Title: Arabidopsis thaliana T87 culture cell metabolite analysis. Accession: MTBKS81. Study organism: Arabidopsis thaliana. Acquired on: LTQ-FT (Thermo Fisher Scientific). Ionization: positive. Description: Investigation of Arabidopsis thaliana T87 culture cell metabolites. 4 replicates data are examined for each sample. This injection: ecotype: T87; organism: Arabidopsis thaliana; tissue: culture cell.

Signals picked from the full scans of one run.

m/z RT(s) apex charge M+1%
205.097 1134 4.1e4 - -
294.265 1141 4.6e4 1 27
346.150 1143 4.5e4 - -
249.206 1146 4.9e4 - -
323.074 1152 4.0e4 - -
623.159 1154 6.5e4 1 33
318.118 1155 6.6e4 - -
618.204 1155 5.7e4 1 30
702.298 1172 2.7e5 1 36
707.253 1172 8.9e4 1 35
685.272 1172 4.3e4 1 33
294.264 1176 1.1e5 - -
295.128 1187 1.1e5 1 19
295.129 1189 1.2e5 1 17
294.264 1191 9.0e4 1 22
294.264 1193 1.2e5 1 17
428.177 1208 5.3e4 1 19
1249.432 1212 4.2e4 - -
1066.889 1214 1.1e5 - -
434.130 1214 6.3e4 - -
1067.015 1214 6.2e4 - -
1422.022 1214 5.2e4 - -
1218.445 1215 2.4e5 1 25
1066.389 1215 2.3e5 - -
1066.138 1215 8.2e4 1 44
1218.159 1215 7.7e4 - -
947.788 1215 5.5e4 3 143
1218.589 1216 3.4e5 1 6
1218.731 1216 2.8e5 - -
1218.874 1216 2.6e5 - -
1066.514 1216 2.4e5 - -
1219.018 1216 2.3e5 - -
1066.640 1216 2.1e5 - -
1219.160 1216 1.4e5 - -
1421.187 1216 4.7e4 3 142
853.312 1216 4.7e4 - -
853.411 1216 4.2e4 - -
1066.263 1216 2.0e5 2 73
1218.301 1216 1.6e5 1 54
1421.353 1216 9.1e4 1 25
1421.688 1216 9.1e4 - -
1066.012 1216 6.3e4 - -
853.511 1216 5.0e4 - -
947.900 1217 6.5e4 3 86
1422.190 1217 4.7e4 - -
294.264 1228 1.1e5 - -
1166.125 1230 6.2e4 - -
1166.268 1231 5.7e4 - -
420.114 1234 5.9e4 1 20
700.282 1240 6.4e4 1 50
294.264 1241 1.2e5 1 17
763.207 1249 1.3e5 1 38
786.283 1250 1.7e5 1 41
741.225 1251 9.1e5 1 35
294.265 1251 9.0e4 - -
370.612 1251 8.1e4 2 34
1481.447 1251 5.5e4 1 67
700.282 1258 1.0e5 1 34
728.314 1259 6.7e4 1 43
294.264 1270 7.1e4 - -
598.250 1271 4.9e4 1 32
570.219 1284 4.3e4 1 27
294.265 1288 7.2e4 - -
294.264 1294 1.1e5 1 22
700.282 1299 9.2e4 1 38
932.073 1307 4.3e4 - -
570.219 1308 1.3e5 1 30
1064.652 1308 5.2e4 - -
1064.940 1310 5.5e4 - -
931.696 1310 4.8e4 - -
931.822 1311 5.8e4 - -
1065.083 1311 5.1e4 - -
1064.510 1311 4.3e4 - -
931.948 1311 4.2e4 - -
1065.226 1312 6.0e4 - -
1064.796 1313 6.1e4 - -
294.264 1315 1.2e5 - -
294.264 1317 9.2e4 - -
803.193 1324 5.5e4 - -
802.992 1324 4.8e4 - -
294.264 1328 9.0e4 - -
570.219 1328 7.1e4 1 29
871.736 1343 4.1e4 - -
871.592 1345 4.2e4 - -
294.264 1349 8.7e4 - -
790.293 1351 4.0e4 1 47
846.246 1360 8.5e4 1 41
790.293 1365 7.1e4 1 43
880.360 1369 5.5e4 1 52
595.167 1370 5.1e5 1 29
617.149 1370 8.3e4 1 28
696.251 1373 1.0e5 1 40
540.245 1384 2.3e5 1 30
545.200 1384 7.5e4 - -
520.182 1385 4.9e4 - -
1208.255 1388 5.0e4 - -
1057.096 1390 4.4e4 - -
352.161 1390 8.6e4 1 17
1208.112 1390 5.4e4 - -
1207.967 1392 5.2e4 - -
750.695 1393 4.1e4 - -
218.102 1398 4.3e4 - -
1033.018 1419 1.1e5 2 117
294.265 1421 6.5e4 1 30
681.167 1423 7.0e4 1 40
870.012 1424 4.1e4 - -
985.750 1425 4.6e4 - -
821.736 1426 4.3e4 - -
1033.094 1430 4.5e4 - -
544.188 1438 5.7e4 - -
538.229 1439 6.5e5 1 27
1063.379 1439 2.0e5 1 48
538.217 1439 8.2e4 1 32
1058.379 1439 7.0e4 - -
1066.398 1439 6.1e4 1 48
529.212 1439 6.1e4 2 46
669.271 1439 5.4e4 - -
503.192 1440 9.1e5 1 28
1058.424 1440 4.8e5 1 55
503.181 1440 1.2e5 1 34
566.261 1440 7.7e4 1 29
251.596 1440 6.2e4 2 39
1060.395 1440 4.2e4 1 45
699.281 1441 1.3e5 1 41
251.598 1441 4.3e4 - -
543.185 1442 1.2e5 - -
1065.394 1442 8.1e4 - -
269.115 1442 5.0e4 2 32
540.245 1443 1.8e5 1 30
545.200 1443 4.5e4 - -
1051.641 1444 5.3e4 - -
1051.511 1446 5.9e4 - -
294.264 1447 7.2e4 - -
1126.765 1447 4.5e4 - -
700.189 1447 4.3e4 - -
736.319 1452 6.8e4 1 38
853.894 1455 5.1e4 - -
901.388 1455 4.8e4 - -
954.176 1455 4.6e4 - -
954.232 1455 4.0e4 - -
1013.813 1456 5.3e4 - -
1247.383 1456 4.5e4 - -
1081.401 1456 4.4e4 - -
901.276 1456 4.3e4 - -
954.114 1457 6.1e4 - -
901.221 1457 4.7e4 - -
901.445 1458 7.6e4 - -
901.333 1458 5.0e4 - -
811.401 1458 4.5e4 - -
954.293 1458 4.3e4 - -
718.275 1458 7.9e4 1 38
853.999 1458 4.1e4 - -
853.788 1459 4.3e4 - -
1081.330 1461 5.7e4 - -
579.172 1464 7.8e4 1 39
921.637 1464 4.2e4 - -
788.277 1465 4.7e4 1 28
538.229 1469 2.3e5 1 31
503.192 1470 1.6e5 1 33
543.185 1470 5.8e4 - -
699.266 1471 1.2e5 1 34
734.303 1471 1.1e5 1 40
924.309 1471 5.2e4 - -
923.974 1472 8.9e4 - -
1058.332 1472 4.2e4 - -
923.807 1474 5.5e4 3 121
1108.571 1474 4.1e4 - -
552.209 1480 5.6e4 1 31
294.265 1482 8.0e4 1 20
554.945 1500 5.7e4 3 61
557.164 1503 5.3e4 1 30
1086.383 1503 4.8e4 1 70
552.209 1504 2.6e5 1 30
1231.279 1508 5.6e4 - -
1231.390 1511 4.6e4 - -
1016.159 1519 4.5e4 - -
1117.476 1521 6.5e4 - -
955.384 1521 4.6e4 1 51
1015.976 1521 4.3e4 - -
1241.752 1523 6.5e4 - -
1117.576 1523 6.0e4 - -
1016.251 1523 5.0e4 - -
1117.675 1523 4.6e4 - -
859.753 1523 4.4e4 - -
1117.377 1523 4.4e4 2 77
931.481 1523 4.3e4 - -
931.562 1524 4.8e4 - -
1241.863 1525 6.8e4 - -
1241.417 1525 6.2e4 - -
1016.069 1526 4.7e4 - -
1117.978 1527 5.1e4 - -
784.937 1529 1.8e5 - -
784.686 1529 1.6e5 2 70
784.436 1529 1.1e5 1 54
1045.577 1530 4.5e4 3 193
748.282 1534 1.4e5 1 41
624.230 1538 5.4e4 1 31
726.383 1539 9.4e4 2 92
764.314 1542 5.4e4 1 46
1467.894 1543 6.6e4 - -
1467.693 1543 6.5e4 - -
1467.493 1543 6.4e4 1 30
1468.093 1544 4.7e4 - -
729.277 1545 5.5e4 1 55
975.115 1546 5.5e4 - -
1204.085 1546 4.4e4 - -
975.071 1553 6.9e4 - -
1307.274 1557 5.2e4 2 109
1307.148 1558 6.5e4 - -
1307.399 1558 5.2e4 - -
1307.023 1558 4.3e4 2 94
294.264 1565 8.8e4 - -
1182.568 1569 4.6e4 - -
1181.940 1570 4.2e4 - -
901.547 1571 6.8e4 - -
901.313 1571 6.7e4 3 128
901.448 1571 6.2e4 - -
965.801 1572 9.6e4 - -
819.651 1572 7.5e4 - -
795.601 1572 7.0e4 - -
932.637 1572 6.7e4 - -
1001.384 1572 6.4e4 - -
901.482 1573 6.9e4 - -
845.044 1573 6.7e4 - -
872.529 1573 5.9e4 - -
1040.016 1573 5.5e4 - -
932.705 1573 5.3e4 - -
1039.825 1573 5.0e4 - -
795.514 1573 4.9e4 - -
965.727 1573 4.6e4 - -
932.603 1573 4.3e4 - -
932.533 1573 9.0e4 - -
772.728 1573 8.9e4 - -
932.463 1573 7.6e4 - -
845.138 1573 7.3e4 - -
845.264 1573 6.9e4 - -
795.485 1573 6.6e4 - -
772.755 1573 6.6e4 - -
901.379 1573 6.3e4 - -
1039.976 1573 6.1e4 - -
872.563 1573 5.6e4 - -
901.513 1573 4.6e4 - -
819.560 1574 9.8e4 - -
819.741 1574 9.2e4 - -
872.466 1574 8.7e4 - -
770.784 1574 8.1e4 - -
1001.645 1574 7.8e4 - -
932.391 1574 7.8e4 - -
819.498 1574 7.7e4 - -
1001.535 1574 7.0e4 - -
1081.538 1574 6.8e4 - -
795.631 1574 6.7e4 - -
965.983 1574 6.4e4 - -
751.373 1574 5.5e4 - -
872.336 1574 5.3e4 - -
845.232 1574 4.8e4 - -
861.285 1574 4.6e4 - -
865.581 1574 4.4e4 - -
901.349 1574 4.2e4 - -
819.682 1574 4.1e4 - -
872.498 1575 5.4e4 - -
967.193 1575 5.2e4 - -
819.437 1575 4.4e4 - -
1081.418 1575 4.1e4 - -
845.107 1576 1.1e5 - -
845.202 1576 7.8e4 - -
1001.425 1576 7.0e4 - -
795.542 1576 6.2e4 - -
932.566 1576 5.1e4 - -
976.056 1577 4.6e4 - -
932.673 1577 4.5e4 - -
861.460 1578 4.8e4 - -
772.784 1579 6.8e4 - -
901.612 1579 5.1e4 - -
819.589 1580 5.7e4 - -
718.308 1583 4.8e4 1 59
901.381 1586 7.4e4 - -
932.601 1586 5.0e4 - -
965.800 1586 4.2e4 - -
733.391 1588 7.8e4 2 89
845.232 1588 4.4e4 - -
932.429 1589 4.1e4 - -
778.293 1594 6.6e4 1 43
294.265 1598 7.6e4 1 25
1038.813 1601 8.5e4 1 40
865.845 1601 4.2e4 - -
903.710 1604 5.2e4 - -
903.579 1605 5.2e4 - -
1093.494 1607 4.5e4 - -
716.292 1610 4.6e4 1 44
681.256 1610 4.2e4 1 41
980.679 1613 8.0e4 - -
1135.154 1613 7.4e4 - -
937.824 1613 6.3e4 - -
1078.497 1613 5.7e4 - -
937.953 1613 4.0e4 - -
938.084 1614 6.1e4 - -
1027.422 1615 4.2e4 - -
1027.042 1618 4.1e4 - -
502.172 1624 5.3e4 - -
980.725 1626 4.1e4 - -
626.224 1629 1.9e5 1 33
932.283 1659 7.1e4 - -
912.495 1659 6.8e4 - -
502.172 1660 7.8e4 - -
974.573 1660 6.6e4 - -
1260.825 1660 4.3e4 - -
893.568 1662 7.2e4 - -
249.206 1662 4.4e4 - -
824.888 1663 6.1e4 - -
840.945 1666 7.2e4 - -
857.743 1668 6.2e4 - -
1224.975 1668 4.2e4 - -
893.433 1669 7.0e4 - -
875.515 1673 5.9e4 - -
974.931 1674 7.0e4 - -
1121.128 1676 4.0e4 - -
474.234 1677 5.1e4 - -
457.208 1678 7.6e4 1 34
893.483 1678 7.0e4 - -
1201.217 1682 5.1e4 - -
1293.694 1682 4.6e4 - -
1051.129 1682 4.5e4 - -
640.204 1682 4.3e4 - -
989.358 1683 8.1e4 - -
1053.815 1683 6.9e4 - -
1051.253 1683 5.4e4 - -
1121.538 1684 6.0e4 - -
1201.432 1684 4.3e4 - -
1201.290 1685 8.0e4 - -
1051.443 1685 7.0e4 - -
1142.045 1685 5.4e4 - -
1218.449 1686 6.9e4 - -
1051.066 1686 5.4e4 - -
1053.757 1687 5.3e4 - -
1053.945 1689 5.7e4 - -
932.177 1690 6.6e4 - -
1305.054 1690 6.0e4 - -
1305.480 1691 9.4e4 - -
1305.339 1691 9.1e4 - -
1305.412 1691 8.2e4 - -
1218.516 1691 6.4e4 - -
1124.141 1691 6.3e4 - -
1142.484 1691 5.6e4 - -
1142.234 1691 5.2e4 - -
991.889 1691 5.2e4 - -
1305.199 1692 5.6e4 - -
1204.438 1692 4.3e4 - -
1054.069 1692 4.0e4 - -
1305.267 1693 7.4e4 - -
1054.012 1693 5.5e4 - -
1020.978 1696 5.6e4 - -
252.217 1701 4.4e4 - -
989.643 1704 4.1e4 - -
1051.317 1713 4.3e4 - -
943.382 1714 5.4e4 - -
989.301 1714 4.1e4 - -
1051.194 1715 4.2e4 - -
1124.004 1719 4.6e4 - -
990.184 1720 5.0e4 - -
294.264 1723 1.3e5 - -
1120.071 1724 6.0e4 3 129
1198.862 1725 2.0e5 - -
932.728 1725 1.8e5 3 85
987.653 1725 3.0e5 - -
1119.338 1725 2.5e5 - -
1049.130 1725 1.9e5 2 90
1119.406 1725 1.8e5 1 42
1291.544 1725 1.3e5 - -
987.884 1725 1.1e5 - -
988.945 1725 5.6e4 - -
1121.004 1725 5.1e4 - -
1049.381 1726 2.3e5 1 55
1291.316 1726 2.0e5 - -
1118.939 1726 2.0e5 3 171
1049.067 1726 1.7e5 2 90
1291.236 1726 1.7e5 - -
1122.209 1726 1.3e5 - -
883.690 1726 1.3e5 - -
1120.273 1726 1.1e5 - -
932.615 1726 1.0e5 3 115
1290.926 1726 8.4e4 - -
883.846 1726 7.4e4 - -
1049.256 1727 3.0e5 1 57
987.535 1727 3.0e5 - -
1049.191 1727 2.9e5 - -
1199.077 1727 2.8e5 - -
1049.317 1727 2.3e5 - -
1199.005 1727 2.1e5 - -
1199.151 1727 2.0e5 - -
1291.083 1727 1.9e5 - -
1291.006 1727 1.7e5 - -
932.783 1727 1.7e5 - -
933.006 1727 1.6e5 - -
1118.804 1727 1.5e5 3 157
1291.391 1727 1.3e5 - -
1052.259 1727 1.3e5 - -
1398.842 1727 1.1e5 - -
1051.069 1727 9.7e4 - -
987.299 1727 8.0e4 - -
